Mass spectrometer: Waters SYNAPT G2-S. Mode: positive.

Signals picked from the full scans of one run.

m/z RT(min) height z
1168.389 6.96 1.1e4 2
1168.018 6.96 1.1e4 2
983.648 6.96 1.1e4 -
1099.253 6.96 1.1e4 -
1099.309 6.96 1.1e4 -
934.763 6.96 1.0e4 2
934.715 6.96 1.0e4 2
983.738 6.96 9.7e3 3
934.666 6.96 9.4e3 2
1101.663 6.96 9.4e3 -
1100.953 6.96 9.2e3 1
1170.326 6.96 9.1e3 -
1101.311 6.96 9.1e3 -
1167.950 6.96 8.9e3 2
891.015 6.96 8.5e3 -
936.411 6.96 8.4e3 -
1101.190 6.96 8.4e3 -
1170.578 6.96 8.4e3 1
1169.637 6.96 8.4e3 2
1099.197 6.96 8.3e3 -
1170.015 6.96 8.1e3 2
982.961 6.96 8.0e3 -
1167.978 6.96 7.9e3 -
934.512 6.96 7.2e3 2
1170.644 6.96 7.0e3 -
1037.401 6.96 6.8e3 3
1098.429 6.96 6.7e3 -
1102.075 6.96 6.6e3 -
1098.249 6.96 6.6e3 -
982.807 6.96 6.4e3 -
890.202 6.96 6.2e3 -
891.729 6.96 5.6e3 -
933.816 6.96 5.2e3 2
1097.501 6.96 4.6e3 3
849.876 6.96 4.4e3 -
984.749 6.97 2.3e4 1
1100.545 6.97 2.1e4 1
1169.007 6.97 1.3e4 3
1100.321 6.97 1.3e4 3
1168.071 6.97 1.3e4 2
1038.293 6.97 1.2e4 3
1098.598 6.97 8.7e3 -
983.532 6.97 8.4e3 3
891.205 6.97 8.3e3 -
985.175 6.97 7.4e3 -
1167.928 6.97 7.4e3 3
984.422 6.97 7.1e3 3
1037.289 6.97 7.1e3 3
1037.460 6.97 7.0e3 -
1037.514 6.97 6.8e3 -
1098.191 6.97 6.3e3 -
1167.568 6.97 6.1e3 3
982.864 6.97 5.9e3 -
1098.351 6.97 5.8e3 -
1098.306 6.97 5.6e3 -
1166.938 6.97 5.6e3 3
982.696 6.97 5.6e3 -
1166.975 6.97 5.5e3 3
1170.759 6.97 5.3e3 -
1166.721 6.97 5.0e3 -
1098.042 6.97 5.0e3 3
1166.823 6.97 4.9e3 2
1097.428 6.97 4.8e3 -
890.014 6.97 4.8e3 3
982.577 6.97 4.7e3 3
1037.327 6.97 4.7e3 -
983.757 6.99 1.2e4 2
1169.113 6.99 8.1e3 3
1099.185 6.99 7.7e3 3
1170.287 6.99 6.9e3 -
1167.019 6.99 6.2e3 -
1037.346 6.99 6.1e3 -
982.551 6.99 6.0e3 2
1166.903 6.99 5.9e3 -
1169.748 6.99 5.8e3 3
1167.119 6.99 5.3e3 3
1166.956 6.99 5.3e3 2
1170.832 6.99 5.3e3 -
1101.050 6.99 5.0e3 -
1097.826 6.99 4.8e3 2
1168.178 7.01 8.6e3 2
1101.070 7.01 7.8e3 -
1170.437 7.01 7.4e3 -
985.844 7.01 6.5e3 -
1037.533 7.01 5.5e3 -
985.956 7.01 5.4e3 -
1037.382 7.01 4.8e3 -
984.642 7.02 1.0e4 -
983.715 7.02 6.9e3 -
1169.921 7.02 5.7e3 -
984.038 7.02 5.6e3 -
1170.476 7.02 5.6e3 -
985.898 7.02 4.2e3 -
1101.084 7.04 6.2e3 -
1169.875 7.04 5.1e3 -
1098.195 7.04 4.8e3 -
1112.318 7.06 8.3e3 -
1112.431 7.06 7.8e3 -
1050.691 7.06 6.2e3 -
1050.747 7.06 5.8e3 -
